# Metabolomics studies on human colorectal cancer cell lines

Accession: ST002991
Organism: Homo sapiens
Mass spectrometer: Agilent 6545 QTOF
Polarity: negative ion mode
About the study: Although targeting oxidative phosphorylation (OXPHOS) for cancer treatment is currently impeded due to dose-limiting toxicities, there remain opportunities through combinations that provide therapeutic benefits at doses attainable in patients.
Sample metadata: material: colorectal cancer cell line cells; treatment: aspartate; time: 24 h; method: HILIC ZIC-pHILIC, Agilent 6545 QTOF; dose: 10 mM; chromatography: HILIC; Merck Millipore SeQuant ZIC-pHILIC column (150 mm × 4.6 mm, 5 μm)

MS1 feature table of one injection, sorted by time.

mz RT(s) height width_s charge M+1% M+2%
743.798 1724 3.5e3 3 - - -
317.891 1724 3.3e3 3 - - -
934.733 1724 3.3e3 3 - - -
276.880 1724 3.2e3 5 - - -
710.823 1724 2.9e3 3 - - -
829.767 1724 2.9e3 3 - - -
733.776 1724 2.8e3 3 - - -
899.759 1724 2.7e3 3 - - -
344.999 1724 2.6e3 7 - - -
812.753 1724 2.3e3 3 - - -
248.100 1724 2.2e3 3 - - -
380.904 1725 1.1e4 5 1 39 20
311.901 1725 1.1e4 5 - - -
233.942 1725 9.8e3 6 - - -
804.773 1725 9.6e3 4 1 59 42
490.803 1725 9.6e3 5 - - -
312.903 1725 9.3e3 5 - - -
499.866 1725 8.7e3 4 - - -
543.847 1725 7.0e3 4 - - -
379.907 1725 6.5e3 4 - - -
178.911 1725 5.9e3 5 - - -
604.810 1725 5.7e3 5 - - -
795.789 1725 4.7e3 3 - - -
603.815 1725 4.5e3 3 - - -
759.768 1725 4.5e3 3 - - -
908.742 1725 4.2e3 3 1 64 -
248.080 1725 3.8e3 9 - - -
900.758 1725 3.5e3 3 - - -
199.954 1725 3.4e3 9 - - -
647.818 1725 3.2e3 5 - - -
985.725 1725 3.0e3 3 - - -
200.952 1725 2.6e3 13 - - -
802.776 1725 2.5e3 3 - - -
100.934 1725 8.3e3 5 - - -
302.928 1725 7.6e3 11 - - -
115.934 1725 6.2e3 7 - - -
132.923 1725 5.9e3 7 - - -
411.112 1725 4.4e3 9 - - -
302.948 1725 4.0e3 8 - - -
483.881 1725 4.0e3 5 - - -
362.895 1725 3.3e3 7 - - -
288.877 1725 2.9e3 3 - - -
178.927 1725 2.7e3 3 - - -
436.108 1726 5.1e3 10 - - -
210.901 1726 4.7e3 5 - - -
301.931 1726 4.1e3 9 - - -
100.946 1726 3.6e3 7 - - -
364.892 1726 3.2e3 29 - - -
241.983 1726 3.1e3 18 - - -
238.127 1726 2.9e3 22 - - -
242.961 1727 1.0e4 14 - - -
128.021 1727 3.3e3 8 - - -
1047.902 1727 9.3e3 7 1 26 -
164.984 1727 7.5e3 39 - - -
241.964 1727 5.4e3 11 - - -
242.979 1727 5.1e3 17 - - -
128.035 1727 2.2e3 4 - - -
259.924 1732 2.9e3 15 - - -
499.173 1732 2.5e3 5 - - -
541.473 1732 3.1e3 18 - - -
166.070 1734 2.2e3 34 - - -
265.150 1734 4.0e3 6 - - -
326.051 1734 2.4e3 14 - - -
671.096 1734 2.2e3 4 - - -
312.192 1735 3.6e3 19 - - -
166.054 1736 4.7e3 207 - - -
510.875 1736 4.6e3 30 - - -
347.124 1736 3.0e3 32 - - -
328.944 1736 2.7e3 10 - - -
239.158 1736 2.6e3 31 - - -
137.940 1736 1.1e4 20 - - -
471.116 1736 2.9e3 25 - - -
111.000 1737 5.9e3 100 - - -
184.937 1737 3.6e3 11 - - -
111.013 1737 3.4e3 95 - - -
528.063 1737 2.9e3 7 - - -
466.866 1737 2.5e3 11 - - -
109.942 1738 4.9e3 10 - - -
444.995 1738 4.1e3 12 - - -
162.956 1738 4.1e3 11 - - -
426.080 1738 3.2e3 25 - - -
276.064 1738 2.5e3 17 - - -
605.017 1738 3.2e3 21 - - -
253.529 1738 2.8e3 12 - - -
407.923 1738 2.2e3 9 - - -
137.954 1739 5.3e3 20 - - -
298.156 1739 2.3e3 12 - - -
630.013 1739 2.2e3 24 - - -
297.172 1740 5.1e3 19 - - -
276.044 1740 4.9e3 19 - - -
79.958 1740 4.7e3 23 - - -
332.902 1740 3.7e3 23 - - -
326.207 1740 2.8e3 59 - - -
412.089 1740 2.4e3 9 - - -
545.844 1740 2.3e3 9 - - -
156.994 1740 2.2e3 4 - - -
311.902 1740 2.1e3 3 - - -
310.903 1740 9.0e3 7 - - -
485.132 1740 7.8e3 24 1 34 -
499.149 1740 7.5e3 25 1 36 24
251.030 1740 6.8e3 51 - - -
397.084 1740 5.7e3 60 - - -
90.021 1740 4.7e3 107 - - -
326.029 1740 4.1e3 11 - - -
274.881 1740 4.0e3 8 - - -
418.098 1740 3.2e3 8 - - -
397.886 1740 3.0e3 5 - - -
501.839 1740 2.9e3 6 - - -
293.196 1740 2.9e3 24 - - -
380.999 1740 2.8e3 26 - - -
79.969 1740 2.8e3 18 - - -
294.889 1740 2.8e3 4 - - -
132.938 1740 2.7e3 9 - - -
313.170 1740 2.6e3 9 - - -
488.961 1740 2.6e3 21 - - -
502.839 1740 2.3e3 7 - - -
604.014 1741 8.3e3 22 - - -
339.220 1741 7.3e3 20 1 25 -
474.865 1741 6.6e3 14 1 41 -
208.042 1741 5.3e3 110 - - -
306.076 1741 5.0e3 37 - - -
265.148 1741 4.8e3 53 - - -
439.898 1741 4.2e3 14 - - -
251.049 1741 3.9e3 22 - - -
416.873 1741 2.7e3 5 - - -
534.813 1741 2.6e3 4 - - -
579.817 1741 2.5e3 5 - - -
234.922 1741 2.5e3 6 - - -
178.910 1741 2.4e3 7 - - -
306.097 1741 2.4e3 28 - - -
692.824 1741 2.4e3 20 - - -
165.037 1742 4.8e3 87 - - -
326.032 1742 4.5e3 16 - - -
376.030 1742 2.8e3 45 - - -
373.082 1742 2.4e3 16 - - -
451.100 1742 2.3e3 10 - - -
561.862 1742 2.2e3 11 - - -
174.957 1742 3.4e3 9 - - -
534.579 1742 2.8e3 5 - - -
343.057 1743 3.2e3 57 - - -
345.042 1744 2.5e3 7 - - -
254.023 1744 2.7e3 12 - - -
269.013 1744 2.2e3 36 - - -
165.018 1745 7.0e3 108 - - -
209.009 1745 2.9e3 16 - - -
209.027 1745 2.4e3 23 - - -
254.001 1745 2.4e3 16 - - -
434.123 1746 6.1e3 5 - - -
544.991 1747 4.2e3 18 - - -
268.010 1750 6.4e3 122 - - -
326.034 1751 3.8e3 9 - - -
191.018 1751 2.9e3 46 - - -
254.020 1752 2.5e3 6 - - -
257.928 1753 3.2e3 11 - - -
854.166 1753 2.2e3 20 - - -
418.099 1753 4.1e3 8 - - -
328.945 1753 2.9e3 7 - - -
436.110 1755 6.8e3 5 - - -
391.097 1755 2.5e3 8 - - -
498.977 1757 8.2e3 4 - - -
671.094 1757 3.2e3 70 - - -
474.842 1758 2.9e3 3 - - -
414.878 1758 2.6e3 4 - - -
500.839 1758 2.2e3 3 - - -
189.034 1759 3.6e3 11 - - -
77.970 1759 2.3e3 17 - - -
267.160 1759 2.9e3 25 - - -
328.945 1762 3.1e3 45 - - -
251.049 1762 2.6e3 14 - - -
472.940 1763 2.6e3 5 - - -
135.969 1763 2.6e3 9 - - -
115.934 1764 2.2e3 11 - - -
247.458 1766 7.6e3 28 - - -
853.165 1766 3.8e3 61 1 47 -
500.151 1766 2.3e3 9 - - -
347.104 1767 5.2e3 105 - - -
326.029 1767 4.5e3 11 - - -
617.104 1767 2.8e3 39 - - -
326.050 1767 2.6e3 11 - - -
238.127 1767 2.5e3 30 - - -
426.082 1767 2.5e3 9 - - -
298.157 1767 2.4e3 4 - - -
239.159 1767 2.2e3 30 - - -
373.103 1767 2.2e3 3 - - -
135.945 1767 8.8e3 7 - - -
328.924 1767 6.1e3 84 - - -
527.067 1767 6.0e3 14 - - -
135.961 1767 4.6e3 6 - - -
355.078 1767 3.3e3 85 - - -
426.078 1767 2.8e3 11 - - -
622.820 1767 2.6e3 6 - - -
265.167 1767 2.5e3 28 - - -
171.013 1767 2.4e3 10 - - -
666.827 1767 2.4e3 8 - - -
471.115 1767 2.3e3 16 - - -
327.184 1767 2.2e3 17 - - -
396.864 1768 1.1e4 6 1 28 25
155.989 1768 9.3e3 40 - - -
339.221 1768 7.9e3 51 - - -
406.924 1768 6.0e3 14 - - -
292.892 1768 5.6e3 5 - - -
474.841 1768 5.4e3 5 - - -
518.849 1768 5.4e3 7 1 45 -
414.876 1768 5.1e3 6 - - -
513.164 1768 4.8e3 10 1 43 -
396.886 1768 4.6e3 7 - - -
310.903 1768 4.5e3 6 - - -
484.904 1768 3.6e3 15 - - -
232.942 1768 3.6e3 14 - - -
407.900 1768 2.9e3 9 - - -
380.927 1768 2.7e3 12 - - -
517.851 1768 2.7e3 6 - - -
617.163 1768 2.6e3 34 - - -
605.018 1768 2.6e3 21 - - -
116.929 1768 2.5e3 49 - - -
79.969 1768 2.4e3 14 - - -
486.133 1768 2.2e3 6 - - -
344.041 1769 7.5e3 109 - - -
156.004 1769 4.3e3 53 - - -
485.158 1769 3.8e3 19 - - -
500.839 1769 3.7e3 5 - - -
312.192 1769 3.2e3 28 - - -
251.049 1769 3.1e3 8 - - -
292.910 1769 3.1e3 6 - - -
408.900 1769 2.9e3 6 - - -
442.870 1769 2.9e3 8 - - -
485.878 1769 2.7e3 14 - - -
513.189 1769 2.6e3 9 - - -
293.197 1769 2.5e3 16 - - -
472.945 1769 2.5e3 26 - - -
224.019 1769 2.4e3 14 - - -
543.847 1769 2.3e3 5 - - -
352.856 1769 2.3e3 3 - - -
528.041 1769 6.8e3 45 - - -
340.203 1769 3.8e3 43 - - -
335.921 1769 3.7e3 7 - - -
257.925 1769 3.4e3 39 - - -
235.007 1769 3.4e3 43 - - -
347.125 1769 3.1e3 24 - - -
358.880 1769 2.8e3 52 - - -
78.968 1769 2.1e3 3 - - -
247.453 1770 6.9e3 3 - - -
411.113 1770 3.0e3 4 - - -
438.964 1770 2.8e3 10 - - -
254.001 1770 2.8e3 25 - - -
436.110 1771 8.7e3 7 1 21 -
430.972 1771 3.6e3 46 - - -
416.111 1771 2.7e3 18 - - -
254.022 1772 2.8e3 16 - - -
634.101 1772 2.2e3 11 - - -
716.603 1773 2.5e3 19 - - -
247.458 1773 7.1e3 5 - - -
335.041 1775 2.8e3 7 - - -
259.921 1775 2.5e3 39 - - -
337.925 1777 5.9e3 5 - - -
191.018 1777 2.4e3 10 - - -
604.141 1777 2.3e3 11 - - -
267.160 1778 2.5e3 9 - - -
527.068 1780 3.3e3 26 - - -
327.180 1780 2.2e3 7 - - -
380.998 1780 4.4e3 20 - - -
172.989 1780 2.1e3 5 - - -
291.160 1782 2.2e3 17 - - -
373.104 1783 2.2e3 18 - - -
189.035 1784 2.9e3 5 - - -
265.152 1785 3.8e3 17 - - -
338.994 1785 2.3e3 25 - - -
240.998 1785 2.2e3 28 - - -
269.012 1786 2.5e3 33 - - -
394.997 1786 8.0e3 42 - - -
604.114 1786 4.3e3 92 - - -
376.031 1786 2.5e3 24 - - -
380.928 1786 2.3e3 16 - - -
172.974 1787 3.4e3 7 - - -
416.112 1787 2.7e3 26 - - -
298.913 1788 2.5e3 53 - - -
191.017 1788 2.4e3 9 - - -
254.018 1788 2.3e3 11 - - -
312.193 1788 2.2e3 14 - - -
345.042 1790 2.1e3 7 - - -
267.161 1790 3.0e3 10 - - -
358.880 1790 2.2e3 20 - - -
853.161 1791 2.3e3 7 - - -
347.124 1792 2.3e3 15 - - -
438.989 1793 2.2e3 14 - - -
594.963 1795 6.3e3 130 - - -
616.065 1795 2.3e3 22 - - -
265.151 1796 3.6e3 9 - - -
90.010 1797 8.5e3 107 - - -
247.454 1797 6.0e3 4 - - -
634.104 1797 2.4e3 5 - - -
379.932 1798 2.3e3 26 - - -
329.114 1799 2.7e3 57 - - -
787.182 1799 4.6e3 89 - - -
438.963 1800 2.9e3 5 - - -
280.903 1800 2.3e3 64 - - -
418.099 1801 5.4e3 20 - - -
594.990 1801 3.2e3 6 - - -
238.127 1801 2.3e3 23 - - -
239.159 1803 2.4e3 18 - - -
379.908 1804 2.3e3 25 - - -
86.000 1805 8.9e3 91 - - -
788.181 1807 3.0e3 89 - - -
744.953 1809 4.9e3 123 - - -
234.956 1811 2.3e3 32 - - -
538.985 1811 2.2e3 14 - - -
259.922 1813 2.4e3 16 - - -
544.991 1813 5.8e3 4 - - -
284.267 1814 2.2e3 21 - - -
238.979 1816 1.1e4 4 - - -
267.160 1816 1.1e4 5 1 26 -
131.006 1816 1.1e4 4 - - -
295.003 1816 9.8e3 4 - - -
144.061 1816 9.2e3 5 - - -
223.188 1816 7.3e3 4 - - -
238.997 1816 6.2e3 4 - - -
194.922 1816 6.1e3 6 - - -
93.035 1816 5.7e3 4 - - -
267.179 1816 5.5e3 5 - - -
116.929 1816 5.3e3 5 - - -
322.976 1816 4.4e3 4 - - -
272.981 1816 3.5e3 5 - - -
250.980 1816 3.4e3 5 - - -
188.982 1816 3.2e3 5 - - -
605.110 1816 3.2e3 68 - - -
93.047 1816 3.0e3 3 - - -
228.991 1816 2.8e3 3 - - -
262.988 1816 2.6e3 78 - - -
178.993 1816 2.3e3 3 - - -
338.993 1817 1.1e4 5 - - -
255.233 1817 1.1e4 78 - - -
388.990 1817 1.1e4 4 - - -
638.953 1817 1.0e4 5 - - -
245.003 1817 8.6e3 5 - - -
430.973 1817 8.3e3 11 - - -
195.005 1817 7.3e3 3 - - -
172.990 1817 6.5e3 3 - - -
688.949 1817 6.0e3 5 - - -
480.970 1817 4.6e3 41 - - -
372.973 1817 4.0e3 4 - - -
173.007 1817 3.4e3 3 - - -
268.993 1817 3.4e3 122 - - -
171.012 1817 3.3e3 6 - - -
240.998 1817 3.2e3 28 - - -
199.006 1817 3.2e3 5 - - -
272.883 1817 3.1e3 5 - - -
139.999 1817 2.8e3 12 - - -
242.981 1817 2.6e3 43 - - -
390.985 1817 2.4e3 3 - - -
98.956 1817 2.3e3 26 - - -
692.827 1817 2.2e3 18 - - -
115.934 1817 6.2e3 16 - - -
265.152 1817 5.8e3 8 - - -
430.995 1817 4.4e3 8 - - -
364.893 1817 4.3e3 14 - - -
100.946 1817 3.6e3 21 - - -
294.134 1817 3.3e3 59 - - -
96.960 1817 3.0e3 5 - - -
99.926 1817 2.8e3 30 - - -
207.012 1817 2.7e3 5 - - -
264.160 1817 2.6e3 27 - - -
635.091 1817 2.4e3 6 - - -
115.920 1818 1.2e4 22 - - -
560.875 1818 1.1e4 108 - - -
380.976 1818 1.0e4 49 - - -
95.981 1818 1.0e4 9 - - -
444.996 1818 9.3e3 16 - - -
499.150 1818 7.4e3 7 1 39 -
297.174 1818 6.5e3 11 - - -
96.979 1818 6.5e3 10 - - -
339.925 1818 6.5e3 71 - - -
652.086 1818 5.8e3 101 1 47 -
291.160 1818 5.4e3 9 - - -
622.825 1818 5.0e3 7 1 53 36
513.164 1818 4.9e3 6 1 36 -
528.043 1818 4.7e3 7 - - -
416.111 1818 4.4e3 12 - - -
137.941 1818 4.1e3 9 - - -
379.931 1818 3.7e3 19 - - -
395.869 1818 3.6e3 3 - - -
259.921 1818 3.5e3 11 - - -
530.967 1818 3.5e3 18 - - -
310.907 1818 3.4e3 3 - - -
154.962 1818 3.2e3 7 - - -
318.887 1818 3.0e3 7 - - -
364.915 1818 2.9e3 15 - - -
471.117 1818 2.9e3 5 - - -
329.114 1818 2.9e3 32 - - -
79.969 1818 2.7e3 8 - - -
342.047 1818 2.6e3 53 - - -
136.937 1818 2.6e3 5 - - -
707.601 1818 2.4e3 8 - - -
391.116 1818 2.4e3 9 - - -
308.151 1818 2.4e3 48 - - -
1016.135 1818 2.3e3 52 - - -
486.877 1818 2.2e3 9 - - -
380.905 1819 1.1e4 9 1 31 18
335.901 1819 1.0e4 6 - - -
439.876 1819 1.0e4 7 - - -
208.025 1819 9.8e3 12 - - -
